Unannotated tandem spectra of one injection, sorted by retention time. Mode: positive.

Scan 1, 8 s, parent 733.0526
productMz <- c(645.0240, 644.0143, 623.0292, 622.0287, 602.0239, 377.0183, 167.0205, 149.0127, 131.0007, 115.0373)
rel_int <- c(15, 97, 17, 100, 14, 61, 17, 46, 34, 25)

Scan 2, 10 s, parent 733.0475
productMz <- c(644.0084, 623.0316, 622.0275, 386.0263, 377.0194, 149.0110, 131.0020, 115.0380)
rel_int <- c(56, 16, 100, 18, 52, 22, 20, 13)

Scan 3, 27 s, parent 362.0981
productMz <- c(279.0379, 261.0274, 237.0321, 219.0202, 203.0533, 201.0038, 199.1071, 191.0406, 185.0439, 155.0281, 145.0488, 127.0384, 97.0267, 85.0307)
rel_int <- c(18, 14, 7, 10, 100, 8, 9, 33, 20, 7, 10, 37, 9, 10)

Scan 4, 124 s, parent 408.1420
productMz <- c(320.1058, 287.0663, 273.0508, 241.0780, 235.0814, 232.0720, 223.0668, 217.0699, 204.0633, 201.0735, 195.0880, 194.0803, 166.0464, 144.0394)
rel_int <- c(42, 13, 7, 89, 29, 100, 10, 100, 21, 7, 21, 9, 8, 15)

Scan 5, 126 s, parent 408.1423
productMz <- c(320.1074, 287.0663, 241.0775, 235.0809, 232.0723, 223.0668, 217.0703, 210.0777, 195.0877, 194.0807, 175.0508, 166.0449, 149.0842, 144.0378)
rel_int <- c(37, 11, 95, 24, 80, 11, 100, 13, 23, 10, 12, 13, 9, 13)

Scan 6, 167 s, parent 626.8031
productMz <- c(625.0336, 624.0334, 623.0322, 542.0083, 541.0132, 512.3204, 478.9953, 477.9965, 395.9767, 393.9694, 384.2728, 369.1383, 367.2504, 174.1354)
rel_int <- c(12, 100, 35, 8, 6, 6, 4, 5, 3, 4, 20, 6, 4, 4)

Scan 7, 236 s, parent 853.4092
productMz <- c(853.4094, 844.9025, 822.4151, 821.4166, 751.8610, 751.3619, 737.3649, 416.2410, 415.2357, 212.1478, 211.1445, 205.0995, 184.1533, 183.1495)
rel_int <- c(66, 8, 8, 8, 15, 9, 9, 13, 36, 13, 41, 16, 12, 100)

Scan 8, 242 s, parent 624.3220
productMz <- c(622.0289, 558.0166, 541.0092, 540.0060, 477.9899, 475.9946, 455.9884, 415.9735, 413.9764, 393.9713)
rel_int <- c(100, 3, 1, 11, 4, 2, 2, 1, 1, 2)

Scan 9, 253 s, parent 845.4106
productMz <- c(845.4095, 743.8638, 743.3641, 416.2389, 415.2347, 318.1818, 268.1647, 212.1485, 211.1445, 205.0980, 188.0715, 184.1520, 183.1498, 70.0668)
rel_int <- c(90, 9, 12, 17, 57, 17, 10, 9, 51, 14, 15, 10, 100, 10)

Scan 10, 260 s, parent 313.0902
productMz <- c(311.0855, 245.1003, 218.0235, 157.0758, 156.0765, 156.0122, 154.0613, 149.0092, 108.0443)
rel_int <- c(21, 7, 12, 5, 100, 45, 15, 7, 22)

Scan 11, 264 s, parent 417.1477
productMz <- c(362.1253, 361.1191, 345.1124, 344.1109, 343.1096, 325.1027, 305.0929, 289.0811, 288.0861, 287.0831, 269.0737, 251.0631, 167.0236, 131.0023)
rel_int <- c(6, 16, 11, 20, 100, 23, 21, 6, 7, 37, 18, 11, 5, 7)

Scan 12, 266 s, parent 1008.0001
productMz <- c(1007.9995, 905.9561, 905.4451, 902.4326, 535.3286, 422.2392, 416.2368, 415.2330, 325.1888, 318.1830, 212.1018, 211.1460, 205.0969, 183.1513)
rel_int <- c(100, 8, 6, 6, 12, 10, 14, 50, 17, 6, 13, 33, 7, 16)

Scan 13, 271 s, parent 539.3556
productMz <- c(410.2478, 409.2447, 382.2515, 381.2505, 297.1612, 296.1620, 268.1678, 227.1783, 199.1832, 183.0772, 155.0833, 131.1193, 87.1000, 86.0974)
rel_int <- c(15, 50, 11, 47, 10, 61, 22, 10, 19, 13, 6, 10, 8, 100)

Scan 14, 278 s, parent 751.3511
productMz <- c(751.3511, 449.1644, 247.1182, 211.0914)
rel_int <- c(100, 1, 2, 1)

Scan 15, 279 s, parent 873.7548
productMz <- c(719.3439, 718.3435, 690.3516, 605.2566, 534.2153, 416.2384, 415.2358, 318.1824, 212.1036, 211.1447, 205.0978, 188.0713, 183.1505, 159.0939)
rel_int <- c(21, 48, 22, 33, 27, 23, 100, 22, 26, 54, 59, 83, 57, 17)

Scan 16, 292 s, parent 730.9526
productMz <- c(730.9534, 672.4144, 616.3743, 615.8752, 559.8302, 559.3312, 511.3061, 510.8013, 367.2364, 310.2131, 231.1704, 211.1450, 197.1293, 169.1339)
rel_int <- c(42, 15, 24, 30, 22, 23, 15, 22, 13, 16, 26, 17, 78, 100)

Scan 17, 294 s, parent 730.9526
productMz <- c(730.9537, 672.4170, 622.0258, 616.3732, 615.8713, 559.3282, 511.3085, 510.8047, 310.2124, 231.1700, 211.1479, 197.1293, 169.1340, 70.0661)
rel_int <- c(20, 15, 20, 20, 23, 27, 13, 22, 16, 19, 15, 64, 100, 16)

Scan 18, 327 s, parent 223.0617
productMz <- c(214.9865, 209.0132, 207.0296, 190.9992, 149.0208)
rel_int <- c(13, 100, 28, 42, 30)

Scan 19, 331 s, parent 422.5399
productMz <- c(167.0220, 149.0113, 131.0022, 58.9623)
rel_int <- c(46, 100, 88, 25)

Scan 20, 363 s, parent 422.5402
productMz <- c(393.9694, 167.0183, 153.0054, 149.0133, 131.0033)
rel_int <- c(30, 50, 29, 92, 100)

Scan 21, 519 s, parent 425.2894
productMz <- c(425.2903, 365.1064, 203.0545)
rel_int <- c(100, 19, 6)

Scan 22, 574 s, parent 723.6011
productMz <- c(723.6009, 723.4784)
rel_int <- c(100, 1)

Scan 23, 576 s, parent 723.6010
productMz <- c(723.6010, 723.4885)
rel_int <- c(100, 1)

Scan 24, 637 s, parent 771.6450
productMz <- c(771.6490, 633.5844, 599.4941, 493.4290, 489.3898, 467.4066, 260.2386, 185.0772, 184.0734)
rel_int <- c(68, 3, 3, 5, 6, 4, 3, 4, 100)

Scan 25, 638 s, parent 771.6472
productMz <- c(771.6505, 515.4119, 493.4232, 489.3952, 467.4134, 365.1080, 185.0720, 184.0739, 155.1455)
rel_int <- c(66, 5, 6, 4, 5, 3, 3, 100, 3)

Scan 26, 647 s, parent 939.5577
productMz <- c(773.6584, 772.6490, 771.6464, 489.3922, 365.1070, 195.0887)
rel_int <- c(15, 44, 100, 6, 3, 5)

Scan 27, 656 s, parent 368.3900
productMz <- c(368.3893, 88.0763)
rel_int <- c(100, 5)

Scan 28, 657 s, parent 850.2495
productMz <- c(445.1189, 429.0913, 371.1019, 361.0284, 359.0295, 357.0697, 356.0699, 355.0699, 300.0624, 299.0634, 285.0089, 225.0423, 223.0661, 167.0550)
rel_int <- c(16, 26, 44, 12, 38, 20, 37, 100, 12, 56, 25, 13, 40, 14)

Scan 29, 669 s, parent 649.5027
productMz <- c(649.4995, 647.4867, 561.4536, 560.4292, 559.4323, 421.2929, 419.2761, 356.2896, 355.2823, 321.2433, 295.2220, 294.2138, 293.2068, 265.1810)
rel_int <- c(74, 100, 6, 5, 12, 4, 14, 4, 7, 7, 5, 4, 14, 3)

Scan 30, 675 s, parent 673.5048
productMz <- c(673.5023, 671.5691, 671.4935, 585.4461, 445.2961, 391.2444, 355.2886, 321.2332, 319.2222, 293.2034, 184.0724)
rel_int <- c(100, 5, 5, 7, 7, 6, 9, 4, 10, 4, 4)

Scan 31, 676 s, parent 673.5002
productMz <- c(673.5012, 586.4503, 585.4559, 445.2916, 355.2845, 321.2439, 319.2248, 184.0725)
rel_int <- c(100, 4, 12, 6, 5, 6, 13, 7)

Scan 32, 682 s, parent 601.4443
productMz <- c(601.4439, 599.5291, 513.3907, 492.4174, 491.4122, 429.2964, 407.3178, 321.2083, 299.2256, 181.0816, 155.1449)
rel_int <- c(100, 6, 5, 8, 11, 5, 5, 6, 15, 8, 6)

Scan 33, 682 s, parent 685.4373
productMz <- c(685.6088, 685.4365)
rel_int <- c(5, 100)

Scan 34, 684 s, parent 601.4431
productMz <- c(601.4442, 535.4339, 513.3873, 491.4100, 410.3374, 409.3297, 407.3128, 321.2040, 299.2227, 298.2112, 297.2031, 135.1165)
rel_int <- c(100, 11, 8, 13, 5, 9, 5, 5, 7, 6, 11, 6)

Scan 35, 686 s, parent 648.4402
productMz <- c(648.4407, 645.4270, 505.3358, 493.4268, 265.1790)
rel_int <- c(100, 7, 6, 10, 8)

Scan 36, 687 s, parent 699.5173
productMz <- c(699.5164, 697.6415, 696.6497, 611.4677, 563.4346, 417.2621, 409.3326, 365.1045, 317.2074, 291.1961)
rel_int <- c(100, 5, 5, 7, 7, 7, 5, 4, 6, 12)

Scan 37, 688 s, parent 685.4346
productMz <- c(685.4355, 627.4607)
rel_int <- c(100, 10)

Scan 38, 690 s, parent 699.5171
productMz <- c(699.5179, 697.6336, 613.4935, 612.4698, 611.4680, 563.4312, 443.2772, 383.3107, 365.1101, 318.2167, 317.2080, 312.2954, 291.1963)
rel_int <- c(100, 4, 4, 4, 6, 4, 10, 4, 6, 4, 17, 4, 4)

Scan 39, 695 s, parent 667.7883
productMz <- c(667.7875, 312.3028, 311.2959)
rel_int <- c(100, 7, 20)

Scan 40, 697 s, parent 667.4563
productMz <- c(667.4534, 312.2965, 311.2928)
rel_int <- c(100, 6, 15)

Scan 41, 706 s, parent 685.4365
productMz <- c(685.4368)
rel_int <- c(100)

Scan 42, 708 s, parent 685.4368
productMz <- c(685.4368)
rel_int <- c(100)

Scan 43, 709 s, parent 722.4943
productMz <- c(686.4399, 685.4365, 665.4589, 664.4579, 663.4548, 609.3998, 608.3953, 607.3922, 553.3342, 552.3331, 551.3278, 496.2696, 495.2670, 439.2043)
rel_int <- c(24, 100, 1, 7, 16, 2, 9, 22, 2, 7, 20, 5, 17, 3)

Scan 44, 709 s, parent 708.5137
productMz <- c(665.4568, 664.4556, 663.4545, 609.3990, 608.3960, 607.3935, 577.4455, 553.3416, 552.3312, 551.3286, 496.2680, 495.2660, 440.2089, 439.2068)
rel_int <- c(6, 37, 73, 10, 52, 90, 17, 9, 36, 100, 15, 60, 5, 8)

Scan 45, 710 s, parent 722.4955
productMz <- c(687.4403, 686.4383, 685.4370, 665.4667, 664.4606, 663.4524, 609.3992, 608.3965, 607.3935, 552.3307, 551.3300, 496.2700, 495.2665, 439.2034)
rel_int <- c(1, 27, 100, 1, 4, 10, 2, 6, 14, 8, 17, 6, 19, 3)

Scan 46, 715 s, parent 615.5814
productMz <- c(615.5803, 615.4644, 614.5530)
rel_int <- c(100, 1, 1)

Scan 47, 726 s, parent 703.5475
productMz <- c(703.5495, 701.5313, 587.4665, 475.3358, 447.3121, 411.3491, 321.2397, 293.2102)
rel_int <- c(100, 23, 6, 6, 6, 5, 9, 12)

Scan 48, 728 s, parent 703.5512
productMz <- c(703.5505, 701.5361, 617.4758, 559.4259, 448.3112, 447.3082, 383.3153, 323.2493, 321.2368, 293.2070)
rel_int <- c(100, 7, 3, 3, 3, 10, 3, 3, 6, 12)

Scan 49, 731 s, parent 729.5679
productMz <- c(729.5651, 727.5526, 687.4337, 686.4396, 685.4359, 643.5074, 642.5187, 641.5193, 613.4847, 591.4641, 447.3089, 437.3603, 321.2427, 293.2049)
rel_int <- c(100, 6, 4, 20, 32, 2, 2, 5, 2, 5, 10, 5, 11, 3)

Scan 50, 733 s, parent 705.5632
productMz <- c(705.5639, 703.5471, 703.4566, 702.5435, 589.4800, 449.3290, 447.3069, 411.3538, 383.3126, 323.2553, 322.2459, 321.2390, 295.2227, 293.2084)
rel_int <- c(100, 79, 3, 6, 7, 5, 6, 3, 6, 9, 4, 13, 4, 5)

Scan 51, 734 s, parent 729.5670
productMz <- c(729.5640, 727.5398, 687.4479, 686.4385, 685.4354, 642.5135, 641.5195, 613.4807, 447.3085, 410.3431, 409.3308, 321.2414, 319.2259, 293.2089)
rel_int <- c(100, 6, 4, 21, 37, 3, 4, 4, 7, 3, 3, 8, 6, 4)

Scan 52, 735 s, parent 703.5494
productMz <- c(703.5501, 701.5229, 617.5158, 616.5092, 615.4946, 589.4823, 449.3274, 448.3159, 447.3115, 383.3169, 323.2530, 322.2459, 321.2451, 293.2088)
rel_int <- c(100, 3, 2, 4, 6, 2, 2, 2, 4, 4, 2, 3, 13, 8)

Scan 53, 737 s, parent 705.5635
productMz <- c(705.5644, 703.5493, 617.5085, 616.4980, 615.4955, 449.3229, 447.3135, 383.3199, 324.2635, 323.2541, 322.2433, 321.2397, 295.2220, 293.2073)
rel_int <- c(100, 72, 5, 5, 9, 4, 5, 7, 3, 5, 3, 11, 3, 3)

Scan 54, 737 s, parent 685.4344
productMz <- c(685.4359, 683.4383, 682.5065, 383.3161)
rel_int <- c(100, 4, 4, 6)

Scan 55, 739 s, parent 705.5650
productMz <- c(705.5622, 703.5494, 617.5167, 616.5002, 615.5026, 449.3200, 447.3063, 411.3452, 409.3279, 384.3223, 383.3152, 323.2578, 321.2381, 293.2089)
rel_int <- c(100, 76, 6, 3, 4, 7, 7, 4, 4, 6, 5, 4, 5, 7)

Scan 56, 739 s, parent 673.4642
productMz <- c(606.4798, 605.4759, 461.3657, 439.3766, 411.3549, 405.2996, 383.3178, 377.2697, 355.2860, 327.2584, 90.9768)
rel_int <- c(45, 100, 5, 10, 9, 6, 5, 5, 7, 5, 4)

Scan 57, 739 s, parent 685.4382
productMz <- c(685.4364, 605.4882, 409.3338)
rel_int <- c(100, 5, 4)

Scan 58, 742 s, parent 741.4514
productMz <- c(607.4864, 606.4795, 605.4756, 468.4096, 411.3513, 327.2550)
rel_int <- c(15, 42, 100, 4, 4, 6)

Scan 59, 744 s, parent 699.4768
productMz <- c(633.5006, 632.4961, 631.4925, 493.4253, 437.3622, 349.2352, 328.2505, 311.2976, 155.1418)
rel_int <- c(9, 45, 100, 4, 5, 4, 4, 5, 3)

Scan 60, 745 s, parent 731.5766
productMz <- c(731.5806, 729.5645, 643.5316, 615.4921, 605.4820, 475.3349, 449.3257, 445.2916, 411.3465, 409.3329, 323.2578, 321.2430, 319.2274, 121.1018)
rel_int <- c(100, 50, 3, 3, 3, 3, 5, 3, 3, 5, 4, 5, 5, 3)

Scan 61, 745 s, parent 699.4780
productMz <- c(633.5014, 632.4928, 631.4908, 437.3621, 349.2441, 311.2963, 293.1992)
rel_int <- c(10, 42, 100, 5, 5, 4, 3)

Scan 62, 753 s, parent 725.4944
productMz <- c(725.4967, 687.4475, 686.4418, 685.4341, 659.5148, 658.5135, 657.5070, 592.4970, 591.4963, 569.4465, 355.2796)
rel_int <- c(94, 5, 24, 50, 11, 44, 100, 14, 33, 8, 5)

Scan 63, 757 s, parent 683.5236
productMz <- c(683.5247, 681.5637, 619.5291, 618.5170, 617.5092, 90.9781)
rel_int <- c(36, 17, 4, 28, 100, 4)

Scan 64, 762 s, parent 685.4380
productMz <- c(685.4357, 683.5212, 620.4957, 619.4903, 617.5095, 595.4609, 573.4937, 427.2859, 405.3046, 383.3130, 355.2823)
rel_int <- c(100, 75, 8, 23, 15, 5, 4, 5, 6, 7, 4)

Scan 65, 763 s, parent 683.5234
productMz <- c(683.5244, 619.4908, 617.5160, 427.2933, 383.3148)
rel_int <- c(100, 35, 36, 10, 22)

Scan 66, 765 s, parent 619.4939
productMz <- c(619.4904, 617.5092, 617.4373, 558.0042, 540.0082, 509.4624, 477.9878, 475.9945, 415.9766, 355.2812, 351.9592, 331.9511)
rel_int <- c(100, 34, 8, 6, 35, 7, 19, 16, 7, 10, 6, 7)

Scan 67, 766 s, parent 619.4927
productMz <- c(619.4929, 617.5143, 617.4238, 558.0134, 540.0051, 477.9907, 455.9896, 331.9512)
rel_int <- c(100, 69, 15, 19, 51, 24, 9, 10)

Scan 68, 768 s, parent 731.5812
productMz <- c(731.5795, 729.5590, 687.4491, 645.5049, 643.5334, 615.4888, 476.3390, 475.3415, 322.2488, 321.2444, 293.2168)
rel_int <- c(100, 25, 5, 5, 5, 5, 4, 8, 5, 14, 4)

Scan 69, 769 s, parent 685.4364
productMz <- c(685.4370, 683.4376, 619.4964, 618.5171, 617.5089)
rel_int <- c(100, 4, 17, 11, 29)

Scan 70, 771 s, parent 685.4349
productMz <- c(685.4408, 620.4963, 619.4949, 618.5099, 617.5098)
rel_int <- c(100, 10, 47, 9, 26)

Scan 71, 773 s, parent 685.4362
productMz <- c(685.4355, 620.4970, 619.4908, 617.5120, 509.4666)
rel_int <- c(100, 13, 35, 7, 5)

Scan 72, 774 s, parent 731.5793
productMz <- c(731.5812, 729.5608, 645.5106, 617.5297, 475.3418, 447.3073, 322.2435, 321.2402)
rel_int <- c(100, 15, 14, 4, 7, 5, 5, 13)

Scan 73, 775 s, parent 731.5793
productMz <- c(731.5831, 729.5573, 687.4460, 646.5073, 645.4976, 644.5339, 617.5190, 616.5032, 615.5031, 477.3531, 411.3454, 321.2388, 293.2104)
rel_int <- c(100, 16, 7, 6, 6, 5, 5, 8, 7, 5, 9, 10, 5)

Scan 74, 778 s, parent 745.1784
productMz <- c(745.1759, 606.5156)
rel_int <- c(100, 4)

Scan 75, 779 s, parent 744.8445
productMz <- c(744.8464, 605.5079)
rel_int <- c(100, 5)

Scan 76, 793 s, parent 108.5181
productMz <- c(106.0147, 102.9573, 101.9488, 97.0098, 92.9478, 88.0060, 57.9370)
rel_int <- c(43, 17, 42, 52, 18, 17, 100)

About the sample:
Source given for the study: food fermentation metagenome
Instrument: maXis
Preparation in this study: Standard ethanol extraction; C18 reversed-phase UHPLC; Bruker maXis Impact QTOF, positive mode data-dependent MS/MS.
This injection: beverage type: complex; material: mocha frappaccino, starbucks; extract: ethanol; method: C18 UHPLC, positive mode, maXis Impact
Project: GFOP - Food - Beverage - plate28 beverage
MassIVE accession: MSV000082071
